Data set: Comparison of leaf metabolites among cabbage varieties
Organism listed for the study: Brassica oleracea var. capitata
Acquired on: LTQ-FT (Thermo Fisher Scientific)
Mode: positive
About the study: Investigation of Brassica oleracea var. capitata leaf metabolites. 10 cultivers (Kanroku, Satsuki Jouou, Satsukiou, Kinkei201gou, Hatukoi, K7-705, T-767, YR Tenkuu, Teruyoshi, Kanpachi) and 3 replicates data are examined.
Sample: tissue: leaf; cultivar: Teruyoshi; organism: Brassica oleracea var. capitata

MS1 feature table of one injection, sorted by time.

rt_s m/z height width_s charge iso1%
2624 311.995 7.0e3 8 - -
2626 235.173 1.2e4 73 - -
2628 382.029 3.0e4 39 - -
2628 308.000 2.5e4 18 - -
2628 1119.768 6.2e3 10 - -
2630 696.468 1.2e4 22 - -
2630 541.272 8.5e3 20 - -
2630 612.208 7.6e3 41 - -
2632 811.902 1.3e4 53 - -
2632 855.502 1.2e4 43 - -
2632 382.036 5.4e3 16 - -
2634 359.751 1.3e4 18 - -
2634 1102.620 1.3e4 24 - -
2634 223.523 8.9e3 20 - -
2634 381.027 6.7e3 49 - -
2636 726.376 1.6e4 16 - -
2636 655.396 1.1e4 41 - -
2636 699.459 9.9e3 22 - -
2636 540.622 9.3e3 24 - -
2638 309.997 2.0e4 20 - -
2638 464.130 1.1e4 49 - -
2640 249.206 1.4e4 16 - -
2640 741.470 1.0e4 35 - -
2642 419.315 3.8e4 14 - -
2646 611.304 5.9e3 10 - -
2648 1124.721 1.9e4 100 - -
2648 664.418 1.8e4 73 - -
2648 249.206 1.5e4 21 - -
2650 378.018 1.0e4 33 - -
2650 1101.769 9.2e3 33 - -
2650 611.262 5.5e3 16 - -
2652 382.029 2.5e4 10 - -
2652 345.282 1.6e4 53 - -
2652 726.377 1.0e4 12 - -
2652 1118.763 9.6e3 65 - -
2652 782.569 9.6e3 31 - -
2654 266.232 3.0e4 20 - -
2656 380.037 1.9e4 12 - -
2656 932.631 1.5e4 102 - -
2658 341.250 7.7e3 12 - -
2658 378.048 7.2e3 65 - -
2660 1218.775 1.0e4 39 - -
2660 469.339 7.8e3 31 - -
2661 693.449 2.8e4 353 - -
2661 610.272 1.2e4 18 - -
2661 810.454 1.1e4 33 - -
2663 381.035 4.1e4 37 - -
2663 235.165 9.2e3 37 - -
2665 540.928 8.3e3 35 - -
2667 469.353 4.2e4 101 - -
2667 327.271 2.3e4 59 - -
2667 955.649 7.3e3 20 - -
2669 718.546 2.4e4 35 - -
2669 615.489 1.1e4 61 - -
2669 540.938 1.1e4 10 - -
2671 1139.695 7.8e3 41 - -
2673 1139.573 1.3e4 107 - -
2673 1118.764 9.9e3 47 - -
2673 811.876 6.1e3 12 - -
2675 266.232 2.9e4 25 - -
2675 539.630 1.9e4 55 - -
2675 359.747 1.5e4 27 - -
2675 610.296 1.2e4 16 - -
2675 1218.774 1.2e4 18 - -
2675 775.520 1.1e4 47 - -
2675 715.454 9.2e3 37 - -
2675 540.957 5.9e3 18 - -
2677 954.557 2.2e4 61 - -
2677 345.282 1.8e4 41 - -
2677 739.454 1.1e4 51 - -
2677 419.304 6.0e3 57 - -
2679 775.497 8.1e3 24 - -
2681 381.035 4.2e4 8 - -
2681 309.997 2.2e4 37 - -
2681 1140.582 1.0e4 12 - -
2681 381.026 1.0e4 10 - -
2681 1102.636 9.1e3 12 - -
2681 540.622 9.0e3 27 - -
2681 311.994 8.5e3 51 - -
2683 327.271 2.8e4 59 - -
2683 938.592 2.0e4 55 - -
2683 655.397 1.6e4 86 1 59
2683 539.618 1.2e4 23 - -
2683 960.574 9.6e3 12 - -
2683 1102.618 6.2e3 14 - -
2685 812.419 1.2e4 19 - -
2687 376.022 1.5e4 53 - -
2687 237.187 7.2e3 23 - -
2689 308.000 2.9e4 70 - -
2689 463.130 2.7e4 87 - -
2689 1125.613 1.1e4 76 - -
2691 937.589 3.0e4 55 - -
2691 1104.707 1.4e4 69 - -
2693 613.458 1.4e4 55 - -
2695 956.622 2.4e4 53 1 31
2695 617.512 7.4e3 13 - -
2695 235.192 6.9e3 19 - -
2695 810.343 6.4e3 31 - -
2697 377.047 1.2e4 62 - -
2697 223.526 8.6e3 13 - -
2697 469.347 8.2e3 18 - -
2699 419.315 4.0e4 21 - -
2699 381.035 3.6e4 17 - -
2699 266.232 3.2e4 12 - -
2699 818.915 1.4e4 35 - -
2699 654.509 1.0e4 25 - -
2701 480.157 2.2e4 131 - -
2701 955.561 1.2e4 63 - -
2701 613.495 8.9e3 63 - -
2701 266.227 6.6e3 23 - -
2702 551.351 3.2e4 29 - -
2702 959.569 1.8e4 61 - -
2702 1125.726 1.1e4 33 - -
2702 376.051 8.2e3 70 - -
2704 695.465 1.9e4 37 - -
2704 389.112 9.4e3 61 - -
2706 541.614 1.3e4 76 - -
2708 266.232 2.6e4 8 - -
2708 954.645 1.0e4 51 - -
2708 1140.579 9.7e3 47 - -
2710 1065.637 1.4e4 33 - -
2710 359.753 1.2e4 26 - -
2712 1101.767 8.4e3 41 - -
2714 811.903 1.0e4 37 - -
2714 551.331 7.4e3 24 - -
2716 308.000 2.9e4 16 - -
2716 378.019 1.4e4 31 - -
2716 810.956 9.7e3 47 - -
2716 540.958 6.5e3 26 - -
2716 419.321 5.4e3 22 - -
2718 494.324 1.7e4 10 - -
2718 694.452 1.6e4 18 - -
2718 630.190 1.2e4 25 - -
2718 613.472 6.3e3 14 - -
2720 664.418 9.8e3 22 - -
2720 612.288 9.4e3 22 - -
2722 382.029 2.9e4 80 - -
2722 391.284 1.0e4 60 - -
2726 716.457 1.1e4 12 - -
2726 341.250 7.0e3 21 - -
2728 551.351 3.1e4 14 - -
2728 249.206 1.4e4 39 - -
2728 383.367 1.1e4 20 - -
2728 669.449 8.4e3 22 - -
2728 775.494 6.1e3 14 - -
2732 1123.716 3.3e4 159 1 74
2732 716.534 2.1e4 41 1 34
2732 1105.667 1.4e4 29 - -
2732 378.048 7.2e3 25 - -
2732 811.439 6.3e3 19 - -
2734 308.000 3.0e4 19 - -
2734 309.997 2.5e4 27 - -
2734 717.471 9.1e3 15 - -
2736 541.281 2.8e4 84 - -
2736 327.271 1.9e4 8 - -
2736 716.584 1.1e4 31 - -
2736 359.749 1.1e4 23 - -
2736 1123.537 7.8e3 17 - -
2736 1102.774 5.9e3 23 - -
2738 311.994 7.8e3 52 - -
2738 611.263 5.6e3 33 - -
2740 266.232 2.7e4 29 - -
2744 327.271 2.4e4 10 - -
2744 707.465 9.7e3 44 - -
2744 613.457 7.3e3 8 - -
2745 1271.725 1.2e4 17 - -
2745 1118.764 1.2e4 27 - -
2745 540.928 9.2e3 51 - -
2747 718.574 1.5e4 52 - -
2747 716.459 7.3e3 17 - -
2747 381.027 6.7e3 15 - -
2749 716.552 1.1e4 52 - -
2751 380.038 1.9e4 17 - -
2753 469.353 3.4e4 69 - -
2753 266.232 2.7e4 14 - -
2753 223.525 1.1e4 21 - -
2753 540.604 1.1e4 21 - -
2753 741.470 9.8e3 23 - -
2753 519.139 9.6e3 19 - -
2755 419.315 3.8e4 23 - -
2755 609.238 1.3e4 79 - -
2755 540.958 5.7e3 15 - -
2757 327.271 2.1e4 12 - -
2757 376.021 1.4e4 23 - -
2761 382.029 3.4e4 58 - -
2761 309.997 2.1e4 13 - -
2761 480.157 1.6e4 62 - -
2761 716.585 7.6e3 13 - -
2763 266.232 2.6e4 19 - -
2763 235.165 1.4e4 35 - -
2763 235.185 1.1e4 19 - -
2763 612.288 8.8e3 19 - -
2763 609.314 6.7e3 23 - -
2765 345.282 1.6e4 69 - -
2765 1083.686 7.7e3 18 - -
2767 327.271 2.4e4 20 - -
2767 739.456 9.1e3 8 - -
2767 381.028 7.2e3 24 - -
2768 718.547 1.7e4 24 - -
2768 717.472 1.0e4 47 - -
2768 1139.728 7.6e3 17 - -
2768 1102.635 7.4e3 15 - -
2770 419.315 3.9e4 9 - -
2770 536.371 2.5e4 15 - -
2772 378.049 8.0e3 26 - -
2772 419.304 7.6e3 47 - -
2774 541.613 1.3e4 24 - -
2776 740.522 1.6e4 66 - -
2776 1218.776 1.3e4 24 - -
2776 810.939 9.9e3 39 - -
2778 1123.716 3.4e4 28 - -
2778 1125.608 1.2e4 26 - -
2778 741.471 1.0e4 11 - -
2778 716.584 6.6e3 13 - -
2779 309.997 2.2e4 15 - -
2779 376.021 1.3e4 28 - -
2779 540.929 8.1e3 26 - -
2779 643.588 7.4e3 24 - -
2779 1038.484 7.3e3 11 - -
2781 756.554 4.2e4 112 1 50
2781 308.000 3.0e4 15 - -
2781 955.620 1.2e4 13 - -
2781 810.956 9.9e3 102 - -
2783 1133.743 2.1e4 111 - -
2783 812.419 1.1e4 26 - -
2785 811.901 7.1e3 32 - -
2787 628.170 6.6e3 20 - -
2789 726.377 2.4e4 19 - -
2789 1102.617 9.5e3 43 - -
2789 1102.771 7.5e3 20 - -
2789 811.940 5.3e3 24 - -
2791 309.997 2.8e4 13 - -
2791 1124.722 2.4e4 56 - -
2791 1118.764 1.3e4 24 - -
2791 810.340 1.0e4 39 - -
2791 1134.747 9.3e3 54 - -
2791 612.289 8.3e3 13 - -
2791 726.300 8.2e3 47 - -
2793 1271.726 1.5e4 37 - -
2793 716.458 8.6e3 17 - -
2793 1125.761 7.8e3 28 - -
2794 327.271 2.6e4 19 - -
2794 308.002 2.6e4 7 - -
2794 249.206 1.5e4 39 - -
2794 1101.619 1.4e4 101 - -
2794 235.165 1.2e4 28 - -
2794 664.457 9.9e3 24 - -
2796 463.130 1.8e4 79 - -
2796 223.528 7.3e3 15 - -
2798 541.615 1.3e4 21 - -
2798 741.470 7.8e3 15 - -
2800 397.382 1.8e4 32 - -
2800 683.465 9.2e3 26 - -
2802 541.281 2.9e4 19 - -
2802 253.086 1.0e4 13 - -
2804 380.015 4.3e3 23 - -
2806 311.994 9.1e3 21 - -
2806 1140.576 7.7e3 17 - -
2806 554.155 6.9e3 37 - -
2807 727.348 1.1e4 35 - -
2807 1118.793 7.4e3 17 - -
2809 378.018 1.6e4 15 - -
2809 235.173 1.0e4 59 - -
2809 235.185 9.9e3 45 - -
2809 1118.766 9.1e3 13 - -
2811 309.997 2.4e4 22 - -
2811 1125.724 1.4e4 21 - -
2813 537.149 1.8e4 81 - -
2813 727.380 1.2e4 46 - -
2815 308.000 2.9e4 24 - -
2815 266.232 2.3e4 11 - -
2817 327.271 2.3e4 26 - -
2817 612.290 7.2e3 24 - -
2819 631.395 8.7e3 15 - -
2819 811.455 8.2e3 17 - -
2819 1120.649 6.3e3 26 - -
2822 327.271 3.3e4 20 - -
2824 266.232 1.8e4 11 - -
2824 1119.651 1.4e4 55 - -
2824 377.048 1.1e4 18 - -
2826 308.000 2.9e4 13 - -
2828 540.593 1.0e4 57 - -
2828 1101.765 8.4e3 46 - -
2830 556.173 2.1e4 158 - -
2830 643.587 9.1e3 11 - -
2830 381.027 7.5e3 14 - -
2831 726.376 2.7e4 16 - -
2831 1125.761 9.8e3 18 - -
2831 981.473 8.3e3 13 2 83
2831 419.304 8.2e3 36 - -
2833 1139.729 7.1e3 18 - -
2835 308.000 3.0e4 7 - -
2835 495.114 2.5e4 40 - -
2835 345.282 2.0e4 16 - -
2835 249.206 1.3e4 20 - -
2835 723.459 1.2e4 48 - -
2835 378.018 1.0e4 34 - -
2837 541.281 2.9e4 13 - -
2837 235.165 1.8e4 40 - -
2837 610.273 1.4e4 31 - -
2837 628.172 7.2e3 57 - -
2837 1140.699 6.8e3 18 - -
2839 703.214 1.3e4 14 - -
2840 811.920 2.6e4 172 - -
2840 266.232 2.1e4 16 - -
2840 540.929 9.0e3 47 - -
2842 469.354 3.0e4 208 - -
2842 309.997 2.7e4 45 - -
2842 630.191 1.3e4 27 - -
2842 1125.725 1.2e4 18 - -
2842 694.453 1.1e4 29 - -
2842 540.622 8.0e3 23 - -
2844 1104.704 1.2e4 62 - -
2844 641.270 1.1e4 27 - -
2846 1140.577 1.0e4 45 - -
2846 681.483 5.7e3 11 - -
2848 308.000 2.8e4 14 - -
2848 380.038 2.2e4 16 - -
2848 710.475 1.0e4 64 - -
2848 683.464 9.6e3 12 - -
2849 555.181 8.0e3 45 - -
2849 810.341 7.1e3 29 - -
2849 377.826 4.9e3 16 - -
2851 266.232 2.0e4 14 - -
2851 1219.778 1.3e4 45 - -
2851 810.939 1.3e4 20 - -
2853 327.271 3.1e4 16 - -
2853 1124.721 3.1e4 45 - -
2853 1121.639 1.2e4 12 - -
2853 379.046 1.1e4 23 - -
2855 493.117 2.2e4 180 - -
2855 714.507 2.0e4 27 - -
2855 235.185 1.2e4 60 - -
2855 609.238 1.1e4 41 - -
2855 811.874 8.0e3 21 - -
2856 308.000 3.6e4 9 - -
2856 715.455 2.1e4 44 - -
2856 311.995 1.2e4 47 - -
2856 378.048 9.6e3 59 - -
2858 632.399 7.7e3 14 - -
2860 266.232 2.1e4 12 - -
2860 376.021 1.6e4 27 - -
2860 541.614 9.7e3 20 - -
2860 810.842 7.6e3 19 - -
2862 382.029 3.0e4 28 - -
2862 378.019 1.4e4 21 - -
2862 634.452 9.3e3 14 - -
2862 338.342 7.7e3 21 - -
2862 1139.729 7.7e3 18 - -
2862 756.474 5.9e3 13 - -
2864 327.271 2.8e4 18 - -
2864 524.370 1.3e4 11 - -
2864 612.290 1.0e4 16 - -
2864 1102.627 9.7e3 21 - -
2864 1123.792 8.7e3 44 - -
2864 379.047 7.0e3 7 - -
2865 629.193 2.5e4 186 - -
2867 310.310 1.7e4 30 - -
2867 712.490 1.1e4 12 - -
2867 376.051 7.0e3 25 - -
2869 419.315 4.2e4 9 - -
2869 309.997 2.5e4 25 - -
2869 1121.731 1.5e4 66 - -
2869 716.457 1.0e4 10 - -
2869 1140.621 8.7e3 10 - -
2869 1119.769 6.6e3 32 - -
2871 463.130 1.6e4 65 - -
2871 1125.724 1.3e4 28 - -
2872 345.282 1.9e4 39 - -
2872 611.262 7.1e3 14 - -
2876 541.281 2.7e4 21 - -
2876 235.165 2.0e4 32 - -
2876 1122.644 8.5e3 43 - -
2876 382.037 5.7e3 23 - -
2878 663.453 3.1e4 60 - -
2878 732.481 1.5e4 145 - -
2878 519.138 1.1e4 10 - -
2878 480.156 8.7e3 32 - -
2879 727.348 1.4e4 21 - -
2879 381.026 6.9e3 32 - -
2881 818.413 2.2e4 16 2 59
2881 353.268 1.4e4 10 - -
2881 694.496 1.4e4 72 - -
2881 981.472 9.1e3 18 - -
2881 554.155 6.5e3 19 - -
2883 811.902 1.1e4 12 - -
2883 311.994 9.8e3 23 - -
2883 694.452 9.2e3 12 - -
2885 223.530 1.2e4 18 - -
2885 897.573 6.9e3 18 - -
2886 308.000 3.5e4 19 - -
2886 683.465 1.2e4 44 - -
2886 609.238 7.6e3 16 - -
2886 715.511 7.6e3 14 - -
2888 327.271 2.9e4 20 - -
2888 266.232 1.9e4 30 - -
2888 981.973 1.3e4 11 - -
2888 1101.768 9.6e3 77 - -
2888 632.400 8.0e3 18 - -
2890 760.593 1.8e4 34 - -
